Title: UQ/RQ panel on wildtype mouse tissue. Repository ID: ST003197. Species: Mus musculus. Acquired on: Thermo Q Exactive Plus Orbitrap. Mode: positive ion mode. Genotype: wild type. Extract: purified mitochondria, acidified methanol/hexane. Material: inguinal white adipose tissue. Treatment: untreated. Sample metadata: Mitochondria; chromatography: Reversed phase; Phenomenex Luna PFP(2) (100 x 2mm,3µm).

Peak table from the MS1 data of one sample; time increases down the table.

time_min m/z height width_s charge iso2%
9.00 939.722 2.7e4 4 - -
9.00 648.469 1.6e4 9 - -
9.00 951.698 1.4e4 1 - -
9.00 890.655 1.3e4 1 - -
9.00 799.566 1.7e4 1 - -
9.01 610.634 4.8e4 2 - -
9.01 645.510 1.7e4 3 - -
9.01 793.598 1.4e4 3 - -
9.01 941.708 3.3e4 8 - -
9.01 925.728 3.1e4 4 - -
9.01 938.723 2.9e4 20 - -
9.01 881.641 2.9e4 11 - -
9.01 879.599 2.7e4 15 - -
9.01 866.672 2.6e4 3 - -
9.01 931.680 2.6e4 19 - -
9.01 934.697 2.4e4 4 - -
9.01 861.592 2.3e4 13 - -
9.01 967.705 2.3e4 5 1 -
9.01 839.648 2.0e4 5 1 -
9.01 811.564 1.9e4 2 - -
9.01 927.700 1.8e4 4 - -
9.01 649.446 1.6e4 2 - -
9.01 785.572 1.5e4 3 - -
9.01 855.624 1.5e4 3 - -
9.01 914.708 1.5e4 2 - -
9.01 926.713 1.4e4 4 - -
9.01 747.537 1.4e4 4 - -
9.01 801.593 1.4e4 4 - -
9.01 633.456 1.3e4 9 - -
9.02 945.729 2.3e4 9 - -
9.02 899.752 2.1e4 8 - -
9.02 841.672 2.0e4 2 - -
9.02 775.576 1.8e4 13 - -
9.02 744.580 1.7e4 18 - -
9.02 793.581 1.5e4 2 - -
9.02 843.697 1.4e4 2 - -
9.02 814.642 1.4e4 5 - -
9.02 677.484 1.7e4 4 - -
9.02 601.464 1.5e4 3 - -
9.02 730.563 2.1e4 13 - -
